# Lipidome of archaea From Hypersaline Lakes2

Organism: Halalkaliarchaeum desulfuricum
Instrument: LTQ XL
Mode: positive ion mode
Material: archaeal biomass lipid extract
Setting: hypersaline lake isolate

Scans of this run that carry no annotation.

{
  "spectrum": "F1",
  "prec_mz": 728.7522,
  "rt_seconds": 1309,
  "mz": [177.1235, 265.2925, 309.3553, 341.3260, 353.3114, 385.3262, 459.2902, 709.6066, 711.4936, 712.5414],
  "y": [0.03, 0.03, 0.03, 0.04, 0.03, 0.05, 0.08, 0.23, 1.00, 0.39]
}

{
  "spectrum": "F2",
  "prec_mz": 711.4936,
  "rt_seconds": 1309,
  "mz": [221.2356, 265.2045, 309.3008, 339.1722, 341.2974, 353.1971, 383.2203, 385.2444, 386.3419, 459.3067, 460.3101, 579.6879, 621.5029, 623.4446, 624.5917, 665.5953, 667.5632, 668.5751],
  "y": [0.32, 0.38, 0.27, 0.13, 0.50, 0.23, 0.13, 0.43, 0.12, 1.00, 0.24, 0.12, 0.13, 0.50, 0.11, 0.12, 0.33, 0.12]
}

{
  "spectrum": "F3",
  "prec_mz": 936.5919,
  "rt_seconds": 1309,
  "mz": [357.3543, 385.3719, 425.3362, 451.5374, 453.3910, 493.3812, 521.5251, 589.6355, 615.7368, 629.7173, 657.6948, 699.6129, 725.7440, 821.8878, 837.9420, 917.7879, 918.7834, 919.8906],
  "y": [0.04, 0.05, 0.05, 0.04, 0.06, 0.04, 0.04, 0.05, 0.04, 0.03, 0.04, 0.03, 0.04, 0.05, 0.04, 0.22, 0.18, 1.00]
}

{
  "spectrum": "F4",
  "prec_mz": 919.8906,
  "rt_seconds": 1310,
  "mz": [451.3923, 465.4207, 477.4341, 521.5721, 559.7353, 561.6094, 587.5989, 601.7634, 613.8124, 615.8114, 655.6878, 657.5269, 683.7795, 697.8776, 725.6497, 767.8314, 821.6159, 917.8797],
  "y": [0.25, 0.26, 0.23, 0.28, 0.24, 0.23, 0.31, 0.28, 0.23, 0.37, 0.29, 0.42, 0.33, 0.23, 0.25, 0.32, 1.00, 0.53]
}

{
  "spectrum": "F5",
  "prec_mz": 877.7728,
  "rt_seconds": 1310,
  "mz": [211.1121, 357.3623, 373.2913, 409.4598, 427.4351, 443.3398, 444.3498, 509.4962, 527.5006, 579.6698, 597.5578, 598.5772, 723.5665, 724.5605, 803.7173, 804.8875, 859.6973, 860.8621],
  "y": [0.30, 0.25, 0.12, 0.15, 0.33, 0.81, 0.19, 0.20, 0.27, 0.11, 0.58, 0.12, 1.00, 0.44, 0.86, 0.26, 0.25, 0.19]
}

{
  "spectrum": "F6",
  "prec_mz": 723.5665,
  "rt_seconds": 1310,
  "mz": [140.8491, 169.1264, 225.0359, 338.9817, 355.1849, 373.2941, 426.4901, 442.8383, 443.4411, 444.3977, 707.1735],
  "y": [0.02, 0.12, 0.07, 0.07, 0.05, 0.20, 0.03, 0.19, 1.00, 0.14, 0.03]
}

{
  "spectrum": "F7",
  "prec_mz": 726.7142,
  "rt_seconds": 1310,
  "mz": [177.2244, 221.1634, 265.1695, 309.3184, 353.2807, 383.2078, 385.3607, 459.2864, 621.5312, 665.4628, 709.5134, 710.5786, 711.5852],
  "y": [0.04, 0.02, 0.04, 0.03, 0.02, 0.03, 0.03, 0.09, 0.03, 0.02, 1.00, 0.36, 0.68]
}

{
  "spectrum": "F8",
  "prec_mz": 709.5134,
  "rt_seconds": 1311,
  "mz": [177.2057, 221.2144, 265.1362, 309.0835, 339.3283, 353.1709, 371.3565, 383.3228, 397.1704, 415.3719, 459.4766, 460.4313, 533.6058, 577.5707, 603.3560, 621.5420, 622.5445, 665.5358],
  "y": [0.45, 0.23, 0.23, 0.28, 0.52, 0.23, 0.11, 0.50, 0.11, 0.09, 1.00, 0.14, 0.11, 0.14, 0.18, 0.47, 0.09, 0.59]
}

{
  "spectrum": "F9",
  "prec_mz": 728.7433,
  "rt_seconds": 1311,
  "mz": [177.2038, 221.2732, 265.1781, 309.2214, 341.2070, 353.3251, 385.3279, 459.3668, 460.4380, 709.5815, 710.7562, 711.5358, 712.5844],
  "y": [0.03, 0.03, 0.04, 0.04, 0.05, 0.03, 0.05, 0.09, 0.02, 0.58, 0.34, 1.00, 0.45]
}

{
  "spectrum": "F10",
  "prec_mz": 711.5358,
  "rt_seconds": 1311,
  "mz": [177.1687, 221.1487, 265.2314, 309.2958, 339.1844, 341.3347, 353.3392, 383.2675, 385.3985, 397.3565, 441.2731, 459.3459, 460.4395, 621.6509, 623.5927, 624.5274, 665.6488, 667.5977],
  "y": [0.35, 0.28, 0.33, 0.32, 0.20, 0.34, 0.22, 0.21, 0.37, 0.13, 0.12, 1.00, 0.16, 0.12, 0.24, 0.12, 0.18, 0.33]
}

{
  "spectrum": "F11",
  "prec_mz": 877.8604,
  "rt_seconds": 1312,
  "mz": [211.1486, 357.3550, 407.3889, 409.4561, 427.4463, 435.5290, 443.3440, 444.4104, 509.4174, 527.3729, 597.4301, 598.5440, 723.5894, 724.7625, 803.7033, 804.7210, 859.7126, 860.7449],
  "y": [0.33, 0.24, 0.18, 0.19, 0.42, 0.15, 0.77, 0.14, 0.27, 0.29, 0.59, 0.18, 1.00, 0.56, 0.91, 0.36, 0.34, 0.22]
}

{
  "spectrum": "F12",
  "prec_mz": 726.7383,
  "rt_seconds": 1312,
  "mz": [177.2251, 221.1693, 265.2589, 309.2103, 339.2513, 341.3452, 353.1560, 383.4222, 385.4290, 459.3483, 621.4294, 709.6095, 710.6322, 711.5549],
  "y": [0.04, 0.03, 0.05, 0.04, 0.03, 0.02, 0.03, 0.03, 0.02, 0.08, 0.03, 1.00, 0.38, 0.54]
}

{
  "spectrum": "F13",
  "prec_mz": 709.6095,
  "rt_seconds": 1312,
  "mz": [177.1714, 221.1226, 265.0996, 309.2856, 339.2597, 353.3102, 383.4409, 397.3374, 415.3809, 441.3627, 459.4204, 460.4435, 533.5347, 577.6157, 621.4973, 665.5958, 666.6470, 691.3354],
  "y": [0.41, 0.25, 0.27, 0.28, 0.44, 0.26, 0.38, 0.20, 0.11, 0.10, 1.00, 0.15, 0.09, 0.15, 0.45, 0.37, 0.13, 0.22]
}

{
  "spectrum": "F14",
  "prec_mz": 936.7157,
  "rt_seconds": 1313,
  "mz": [371.4321, 385.4420, 425.3704, 439.3925, 451.5267, 493.4318, 521.4891, 547.7251, 589.7394, 615.7382, 629.5492, 631.3860, 657.6478, 821.8818, 837.8247, 917.8505, 918.9361, 919.8292],
  "y": [0.04, 0.05, 0.05, 0.04, 0.04, 0.04, 0.04, 0.04, 0.04, 0.05, 0.04, 0.04, 0.05, 0.04, 0.06, 0.25, 0.17, 1.00]
}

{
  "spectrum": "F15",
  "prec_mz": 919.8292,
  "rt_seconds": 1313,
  "mz": [467.5585, 491.5383, 535.3140, 573.7380, 587.6472, 589.7181, 601.5828, 655.4539, 657.6555, 671.6403, 683.9019, 699.7462, 725.6294, 739.7418, 741.8093, 809.7186, 822.0114, 917.7905],
  "y": [0.21, 0.39, 0.30, 0.23, 0.29, 0.44, 0.25, 0.23, 0.42, 0.28, 0.22, 0.31, 0.36, 0.25, 0.23, 0.31, 1.00, 0.53]
}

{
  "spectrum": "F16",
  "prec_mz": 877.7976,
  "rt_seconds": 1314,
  "mz": [211.1189, 357.4059, 373.3443, 409.4062, 427.4526, 443.3654, 444.4924, 509.5024, 527.3550, 579.4079, 597.4883, 598.5881, 723.6262, 724.7133, 803.6736, 804.8235, 859.7642, 860.6931],
  "y": [0.32, 0.24, 0.13, 0.18, 0.32, 0.81, 0.17, 0.20, 0.27, 0.13, 0.42, 0.17, 1.00, 0.48, 0.71, 0.32, 0.16, 0.14]
}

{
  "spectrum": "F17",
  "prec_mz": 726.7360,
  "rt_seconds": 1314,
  "mz": [221.0667, 265.1992, 309.1818, 353.2094, 383.4267, 459.3901, 621.5806, 665.5232, 709.5873, 710.6462, 711.5894],
  "y": [0.02, 0.03, 0.03, 0.03, 0.03, 0.07, 0.02, 0.03, 1.00, 0.39, 0.20]
}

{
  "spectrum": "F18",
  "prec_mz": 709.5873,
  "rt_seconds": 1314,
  "mz": [177.2295, 221.1642, 265.2599, 309.2453, 339.3467, 353.2568, 371.2620, 383.3722, 397.2093, 441.3554, 459.3976, 460.4095, 489.4923, 603.4105, 621.5579, 622.6458, 665.6271, 666.5247],
  "y": [0.28, 0.24, 0.19, 0.23, 0.41, 0.19, 0.13, 0.32, 0.09, 0.09, 1.00, 0.17, 0.10, 0.09, 0.35, 0.11, 0.37, 0.10]
}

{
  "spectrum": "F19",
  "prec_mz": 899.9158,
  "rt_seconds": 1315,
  "mz": [457.4708, 458.5052, 527.5278, 528.5545, 743.8837, 745.3666, 745.9667, 746.8840, 747.8380, 807.9524, 825.8062, 826.8986, 881.8279, 882.7874, 883.9052, 896.8538, 897.9475],
  "y": [0.09, 0.02, 0.06, 0.02, 0.03, 0.09, 1.00, 0.52, 0.12, 0.02, 0.06, 0.03, 0.15, 0.09, 0.02, 0.02, 0.08]
}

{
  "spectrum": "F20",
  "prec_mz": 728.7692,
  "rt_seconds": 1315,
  "mz": [177.1985, 265.2957, 309.2197, 339.2494, 341.4050, 353.2642, 383.3696, 385.2955, 459.3478, 460.3770, 621.5722, 665.5919, 709.5306, 710.5855, 711.6009, 712.6455],
  "y": [0.03, 0.04, 0.04, 0.03, 0.02, 0.03, 0.03, 0.03, 0.09, 0.02, 0.02, 0.03, 1.00, 0.40, 0.68, 0.21]
}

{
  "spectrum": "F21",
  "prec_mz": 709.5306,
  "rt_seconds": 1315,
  "mz": [177.1548, 221.2383, 265.2176, 309.3815, 339.2831, 353.3054, 383.2601, 397.3730, 415.3985, 441.3058, 459.4378, 460.4353, 489.5625, 577.5496, 621.6037, 622.6761, 665.5466, 666.6918],
  "y": [0.43, 0.32, 0.31, 0.23, 0.45, 0.19, 0.49, 0.11, 0.10, 0.11, 1.00, 0.19, 0.12, 0.15, 0.51, 0.12, 0.39, 0.13]
}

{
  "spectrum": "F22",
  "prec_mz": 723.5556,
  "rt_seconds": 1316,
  "mz": [154.9738, 167.2009, 183.1711, 266.2867, 281.0132, 373.3100, 443.4189, 444.2752, 705.6716],
  "y": [0.02, 0.03, 0.07, 0.04, 0.08, 0.19, 1.00, 0.17, 0.04]
}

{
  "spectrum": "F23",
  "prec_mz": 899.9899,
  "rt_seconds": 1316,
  "mz": [457.4478, 458.4386, 527.5390, 743.9280, 745.8748, 746.9103, 747.9236, 825.8748, 881.8209, 882.8787, 883.9377, 897.8500],
  "y": [0.11, 0.03, 0.06, 0.03, 1.00, 0.53, 0.12, 0.05, 0.17, 0.08, 0.02, 0.09]
}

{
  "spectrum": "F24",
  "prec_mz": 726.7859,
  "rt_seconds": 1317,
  "mz": [177.1618, 221.2119, 265.1946, 309.3423, 339.3536, 353.4033, 383.2899, 459.3555, 665.6895, 709.5994, 710.6076, 711.7038],
  "y": [0.03, 0.02, 0.03, 0.03, 0.03, 0.02, 0.03, 0.07, 0.02, 1.00, 0.41, 0.16]
}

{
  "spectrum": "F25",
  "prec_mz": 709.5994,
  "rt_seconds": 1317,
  "mz": [221.2145, 265.1699, 309.1516, 339.3100, 340.3997, 353.2111, 371.3736, 383.2863, 397.3387, 441.4135, 445.5212, 459.4203, 460.4031, 489.5582, 577.4421, 621.5016, 665.5151, 666.4702],
  "y": [0.35, 0.45, 0.26, 0.56, 0.13, 0.28, 0.11, 0.52, 0.14, 0.11, 0.12, 1.00, 0.22, 0.10, 0.12, 0.49, 0.41, 0.15]
}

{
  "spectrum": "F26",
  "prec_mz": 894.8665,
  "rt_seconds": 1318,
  "mz": [457.3669, 458.4101, 523.4190, 715.5887, 739.7233, 740.6876, 741.8583, 742.9708, 802.8842, 803.7894, 821.7690, 859.0096, 874.6926, 875.7591, 876.7805, 877.7899, 878.8445, 892.5991],
  "y": [0.13, 0.04, 0.03, 0.09, 0.14, 0.07, 1.00, 0.35, 0.04, 0.05, 0.06, 0.03, 0.09, 0.16, 0.14, 0.22, 0.10, 0.21]
}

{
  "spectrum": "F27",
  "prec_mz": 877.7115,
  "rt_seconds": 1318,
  "mz": [211.0674, 357.3967, 373.1308, 409.1945, 427.3784, 443.3033, 444.4660, 509.5654, 527.4320, 579.6268, 597.5351, 598.5787, 723.6262, 724.5334, 803.7269, 804.8591, 859.6906, 860.7919],
  "y": [0.32, 0.34, 0.17, 0.20, 0.38, 0.91, 0.19, 0.14, 0.36, 0.15, 0.46, 0.14, 1.00, 0.38, 0.94, 0.48, 0.31, 0.13]
}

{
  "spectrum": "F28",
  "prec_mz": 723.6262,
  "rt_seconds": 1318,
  "mz": [225.0395, 266.8334, 352.0869, 357.4175, 427.2715, 443.3353, 444.4897],
  "y": [0.02, 0.04, 0.03, 0.08, 0.05, 1.00, 0.19]
}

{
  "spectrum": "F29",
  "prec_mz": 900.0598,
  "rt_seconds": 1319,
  "mz": [457.4233, 458.5480, 527.5208, 528.6184, 743.8190, 745.9218, 746.8809, 747.8534, 807.8401, 825.7782, 881.9358, 882.8260, 883.7960, 897.8850],
  "y": [0.10, 0.02, 0.06, 0.02, 0.03, 1.00, 0.53, 0.10, 0.02, 0.05, 0.12, 0.07, 0.02, 0.15]
}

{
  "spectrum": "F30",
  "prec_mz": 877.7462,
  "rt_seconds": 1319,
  "mz": [197.1564, 211.0827, 339.3177, 357.3966, 409.2768, 427.4849, 435.4099, 443.3547, 505.4024, 509.5692, 527.4858, 579.6923, 597.5047, 705.5056, 723.1675, 723.7896, 803.7258, 859.7744],
  "y": [0.09, 0.21, 0.12, 0.29, 0.17, 0.44, 0.17, 0.70, 0.10, 0.29, 0.52, 0.19, 0.72, 0.09, 0.14, 1.00, 0.65, 0.28]
}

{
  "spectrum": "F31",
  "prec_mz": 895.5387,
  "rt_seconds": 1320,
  "mz": [457.4882, 523.5490, 715.5773, 739.8022, 740.8654, 741.8223, 742.8852, 743.9653, 803.6437, 821.8835, 823.8265, 875.8216, 876.6854, 877.8185, 878.7144, 879.8535, 892.7708, 893.7439],
  "y": [0.15, 0.03, 0.04, 0.12, 0.08, 1.00, 0.48, 0.56, 0.08, 0.03, 0.03, 0.09, 0.06, 0.26, 0.08, 0.06, 0.06, 0.35]
}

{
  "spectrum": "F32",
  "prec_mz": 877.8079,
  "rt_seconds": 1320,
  "mz": [211.0889, 357.3510, 409.3153, 427.4790, 428.4290, 435.4110, 443.4155, 444.5247, 509.4438, 527.4600, 528.5234, 597.5085, 598.4981, 723.6508, 724.7545, 803.6674, 804.6565, 859.8109],
  "y": [0.27, 0.27, 0.20, 0.40, 0.13, 0.13, 0.73, 0.15, 0.20, 0.54, 0.14, 0.59, 0.19, 0.98, 0.39, 1.00, 0.41, 0.18]
}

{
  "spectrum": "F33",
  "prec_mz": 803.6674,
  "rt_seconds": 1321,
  "mz": [183.2265, 196.9559, 211.1385, 283.1772, 320.3748, 357.1931, 357.8044, 370.1856, 427.4101, 428.4373, 436.4775, 453.4172, 454.3855, 522.3936, 523.7000, 592.6367, 706.4196],
  "y": [0.03, 0.03, 0.03, 0.15, 0.09, 0.30, 0.38, 0.06, 1.00, 0.04, 0.15, 0.29, 0.10, 0.04, 0.62, 0.06, 0.05]
}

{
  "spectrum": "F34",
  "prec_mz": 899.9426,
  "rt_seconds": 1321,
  "mz": [457.4583, 458.5589, 527.6434, 743.8858, 745.0831, 745.9537, 746.9710, 747.9062, 825.8044, 826.7955, 881.8149, 882.8819, 883.9053, 896.8366, 897.8893],
  "y": [0.11, 0.03, 0.05, 0.07, 0.07, 1.00, 0.51, 0.10, 0.05, 0.03, 0.15, 0.06, 0.02, 0.06, 0.17]
}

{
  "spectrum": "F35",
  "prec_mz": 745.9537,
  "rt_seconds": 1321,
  "mz": [743.8744],
  "y": [1.00]
}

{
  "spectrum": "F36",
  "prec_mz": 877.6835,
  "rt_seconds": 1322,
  "mz": [197.1586, 211.1533, 280.9949, 337.3569, 373.1241, 409.2805, 427.3578, 435.3696, 443.5197, 505.2251, 509.4424, 527.4305, 528.5223, 597.4999, 705.5823, 723.6428, 803.7321, 859.7691],
  "y": [0.11, 0.28, 0.08, 0.12, 0.15, 0.14, 0.45, 0.14, 0.83, 0.11, 0.19, 0.48, 0.16, 0.55, 0.13, 1.00, 0.77, 0.29]
}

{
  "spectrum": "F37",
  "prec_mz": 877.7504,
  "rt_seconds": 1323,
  "mz": [210.9830, 339.3470, 357.4094, 409.3470, 427.5019, 443.2781, 444.2982, 509.5568, 527.4985, 528.4753, 579.6629, 597.5052, 598.6274, 723.6035, 724.6063, 803.6729, 804.8629, 859.6839],
  "y": [0.41, 0.16, 0.33, 0.19, 0.50, 0.82, 0.20, 0.31, 0.67, 0.19, 0.18, 0.69, 0.26, 1.00, 0.55, 0.75, 0.47, 0.28]
}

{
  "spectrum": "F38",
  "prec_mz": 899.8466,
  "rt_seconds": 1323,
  "mz": [457.3919, 458.4223, 527.4869, 743.8827, 745.8348, 746.8470, 747.8011, 825.7499, 826.9045, 881.8603, 882.8846, 896.8597, 897.9310],
  "y": [0.10, 0.03, 0.05, 0.10, 1.00, 0.44, 0.10, 0.05, 0.03, 0.13, 0.08, 0.10, 0.25]
}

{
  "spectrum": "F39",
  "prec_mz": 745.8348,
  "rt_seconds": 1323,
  "mz": [743.8993],
  "y": [1.00]
}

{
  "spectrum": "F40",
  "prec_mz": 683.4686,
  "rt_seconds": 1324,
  "mz": [177.1488, 221.1572, 265.2372, 309.2701, 313.2820, 353.3114, 357.2399, 397.4284, 415.4522, 419.4723, 441.3981, 459.2420, 460.4470, 551.6354, 595.5002, 596.6135, 639.5667, 640.6624],
  "y": [0.38, 0.31, 0.44, 0.34, 0.67, 0.25, 0.79, 0.13, 0.13, 0.11, 0.12, 1.00, 0.15, 0.16, 0.60, 0.13, 0.43, 0.14]
}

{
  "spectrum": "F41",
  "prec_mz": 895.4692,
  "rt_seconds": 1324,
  "mz": [457.4312, 458.4490, 523.4730, 739.8601, 740.9534, 741.7712, 742.8224, 743.9106, 803.7521, 821.8854, 875.7796, 876.6870, 877.8494, 878.8281, 879.9848, 893.7139],
  "y": [0.13, 0.02, 0.05, 0.12, 0.10, 1.00, 0.44, 0.21, 0.05, 0.05, 0.04, 0.04, 0.14, 0.07, 0.03, 0.28]
}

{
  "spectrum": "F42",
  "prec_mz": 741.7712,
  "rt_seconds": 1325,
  "mz": [739.8418],
  "y": [1.00]
}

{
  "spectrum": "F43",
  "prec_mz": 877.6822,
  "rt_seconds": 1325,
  "mz": [211.1258, 339.3871, 357.4171, 373.2505, 435.2466, 443.3672, 444.4271, 509.5810, 527.4506, 528.5306, 597.5928, 598.6190, 723.5958, 724.6934, 803.7905, 804.7605, 859.7023, 860.8022],
  "y": [0.34, 0.13, 0.24, 0.21, 0.16, 0.80, 0.14, 0.30, 0.78, 0.21, 0.61, 0.14, 1.00, 0.34, 0.72, 0.38, 0.22, 0.09]
}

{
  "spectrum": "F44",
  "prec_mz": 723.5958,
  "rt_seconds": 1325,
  "mz": [169.0750, 197.2233, 210.9994, 253.0495, 373.2593, 443.4758, 444.4656],
  "y": [0.02, 0.02, 0.05, 0.02, 0.10, 1.00, 0.12]
}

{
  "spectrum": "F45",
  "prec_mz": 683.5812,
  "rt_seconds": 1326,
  "mz": [221.1913, 265.2263, 309.1755, 312.7880, 353.1974, 357.2868, 358.3275, 397.3349, 415.2817, 441.2892, 459.3670, 460.4099, 463.4146, 551.5122, 595.4438, 596.4576, 639.5457, 640.6199],
  "y": [0.24, 0.35, 0.36, 0.09, 0.20, 0.62, 0.11, 0.17, 0.10, 0.10, 1.00, 0.17, 0.09, 0.12, 0.41, 0.11, 0.38, 0.15]
}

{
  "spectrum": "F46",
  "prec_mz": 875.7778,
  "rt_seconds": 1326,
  "mz": [373.2247, 387.4749, 403.4059, 435.4910, 453.3306, 509.5022, 527.4873, 528.5692, 593.5134, 595.4080, 597.4838, 693.2347, 701.8898, 702.7984, 703.9595, 721.7189, 799.9548, 801.7956],
  "y": [0.05, 0.05, 0.18, 0.08, 0.10, 0.09, 1.00, 0.24, 0.05, 0.06, 0.11, 0.04, 0.12, 0.07, 0.04, 0.04, 0.06, 0.11]
}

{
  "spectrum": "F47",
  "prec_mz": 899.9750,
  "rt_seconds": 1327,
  "mz": [457.4059, 458.5409, 527.4905, 549.5340, 743.8599, 744.8384, 745.8926, 746.8887, 747.9940, 825.7203, 826.8281, 879.8532, 881.3891, 882.0867, 882.9841, 896.9749, 897.8465],
  "y": [0.12, 0.02, 0.05, 0.03, 0.17, 0.11, 1.00, 0.47, 0.11, 0.05, 0.02, 0.02, 0.04, 0.14, 0.06, 0.06, 0.55]
}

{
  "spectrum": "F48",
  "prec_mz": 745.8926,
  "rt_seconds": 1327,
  "mz": [743.9130],
  "y": [1.00]
}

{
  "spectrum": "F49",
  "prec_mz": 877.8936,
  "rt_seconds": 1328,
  "mz": [211.0623, 357.3084, 373.3196, 405.4025, 427.5214, 435.4079, 443.3799, 444.3245, 509.5095, 527.4711, 528.4758, 597.5911, 598.5663, 723.6242, 724.5947, 803.5913, 804.7774, 859.6609],
  "y": [0.30, 0.20, 0.23, 0.31, 0.29, 0.18, 0.89, 0.15, 0.30, 0.95, 0.35, 0.71, 0.15, 1.00, 0.47, 0.66, 0.36, 0.22]
}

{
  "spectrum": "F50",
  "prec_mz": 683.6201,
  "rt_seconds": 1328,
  "mz": [177.1032, 221.1938, 265.2771, 269.2538, 309.3093, 313.2120, 314.3624, 353.3456, 357.2488, 358.3834, 397.3187, 415.3176, 459.2860, 460.3937, 595.4821, 596.5114, 639.5200, 640.5891],
  "y": [0.38, 0.29, 0.36, 0.12, 0.33, 0.63, 0.13, 0.27, 0.80, 0.15, 0.20, 0.14, 1.00, 0.21, 0.48, 0.12, 0.40, 0.24]
}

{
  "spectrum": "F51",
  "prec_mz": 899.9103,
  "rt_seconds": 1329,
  "mz": [457.4403, 458.5386, 527.4563, 549.5701, 743.0033, 743.8156, 744.8021, 745.8752, 746.8975, 747.9754, 825.8214, 826.8491, 879.7607, 880.9595, 881.9040, 882.9296, 896.8152, 897.8184],
  "y": [0.11, 0.03, 0.05, 0.05, 0.08, 0.23, 0.16, 1.00, 0.48, 0.10, 0.04, 0.03, 0.03, 0.03, 0.14, 0.09, 0.35, 0.76]
}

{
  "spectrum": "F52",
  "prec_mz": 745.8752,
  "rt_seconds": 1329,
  "mz": [743.8365],
  "y": [1.00]
}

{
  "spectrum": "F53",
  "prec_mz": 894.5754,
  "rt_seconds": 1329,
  "mz": [457.4147, 523.4023, 739.8821, 741.0436, 741.8017, 742.8433, 803.8123, 821.8862, 875.7336, 876.7964, 877.7703, 878.9011],
  "y": [0.12, 0.05, 0.22, 0.17, 1.00, 0.20, 0.05, 0.05, 0.13, 0.06, 0.13, 0.03]
}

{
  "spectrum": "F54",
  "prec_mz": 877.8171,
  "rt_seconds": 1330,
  "mz": [211.1161, 357.3593, 405.4412, 427.4406, 443.3205, 453.4031, 509.4211, 527.4069, 528.4265, 529.5521, 597.5469, 598.5408, 723.7191, 724.7103, 801.6530, 803.7371, 804.8137, 859.5257],
  "y": [0.24, 0.20, 0.27, 0.24, 0.53, 0.12, 0.27, 1.00, 0.27, 0.12, 0.62, 0.16, 0.60, 0.19, 0.12, 0.54, 0.20, 0.18]
}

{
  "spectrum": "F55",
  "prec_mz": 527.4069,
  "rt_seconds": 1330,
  "mz": [123.0313, 126.9252, 155.0810, 165.8254, 173.1107, 174.0170, 210.9640, 226.2591, 229.2834, 247.2426, 248.1372, 373.3004, 453.3842, 454.3563, 491.8344, 509.5813],
  "y": [0.06, 0.02, 0.38, 0.05, 1.00, 0.11, 0.06, 0.03, 0.17, 0.30, 0.07, 0.02, 0.27, 0.17, 0.04, 0.03]
}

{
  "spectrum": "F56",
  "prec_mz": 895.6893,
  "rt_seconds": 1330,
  "mz": [457.3549, 458.4064, 523.4727, 549.6153, 739.7897, 740.8222, 741.8914, 742.9190, 743.9548, 803.7723, 821.7072, 823.8929, 875.8921, 877.0037, 877.8802, 878.7742, 879.9022, 893.8223],
  "y": [0.16, 0.03, 0.06, 0.03, 0.18, 0.11, 1.00, 0.54, 0.34, 0.06, 0.05, 0.02, 0.04, 0.07, 0.13, 0.05, 0.03, 0.42]
}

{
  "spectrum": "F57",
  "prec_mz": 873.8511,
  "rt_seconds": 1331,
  "mz": [211.1689, 345.4154, 373.3062, 401.4948, 453.4062, 509.3827, 527.4058, 528.4031, 593.5162, 665.5009, 691.6699, 699.8589, 701.0056, 701.8017, 702.7935, 777.6483, 791.6036, 799.7914],
  "y": [0.05, 0.12, 0.07, 0.08, 0.10, 0.10, 1.00, 0.23, 0.07, 0.06, 0.06, 0.12, 0.10, 0.10, 0.09, 0.05, 0.11, 0.07]
}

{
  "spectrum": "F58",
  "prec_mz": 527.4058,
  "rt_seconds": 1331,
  "mz": [125.0311, 141.1871, 155.0904, 166.8752, 173.0643, 173.9876, 211.1336, 229.0260, 247.1488, 373.3213, 435.4572, 453.3573, 454.2694, 491.4075, 509.4008, 510.4338],
  "y": [0.03, 0.03, 0.26, 0.02, 1.00, 0.03, 0.08, 0.04, 0.23, 0.06, 0.03, 0.44, 0.05, 0.03, 0.11, 0.07]
}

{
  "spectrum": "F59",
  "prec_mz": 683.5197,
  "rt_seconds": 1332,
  "mz": [177.1393, 221.2085, 265.1527, 309.1633, 313.3376, 353.3074, 357.2538, 358.4397, 397.2844, 415.4150, 459.3551, 460.4206, 463.4128, 551.5507, 595.5359, 596.6406, 639.5482, 640.6333],
  "y": [0.37, 0.28, 0.36, 0.36, 0.50, 0.24, 0.76, 0.12, 0.15, 0.11, 1.00, 0.26, 0.13, 0.09, 0.42, 0.11, 0.42, 0.14]
}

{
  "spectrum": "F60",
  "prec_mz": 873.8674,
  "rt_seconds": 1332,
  "mz": [211.0405, 247.2303, 373.2187, 403.4751, 404.4457, 453.4747, 509.4930, 527.4596, 528.4589, 593.6078, 665.5128, 691.5969, 699.7711, 700.7808, 701.8073, 777.7383, 791.7872, 799.8233],
  "y": [0.06, 0.06, 0.10, 0.25, 0.06, 0.08, 0.10, 1.00, 0.24, 0.07, 0.07, 0.06, 0.10, 0.06, 0.15, 0.07, 0.10, 0.07]
}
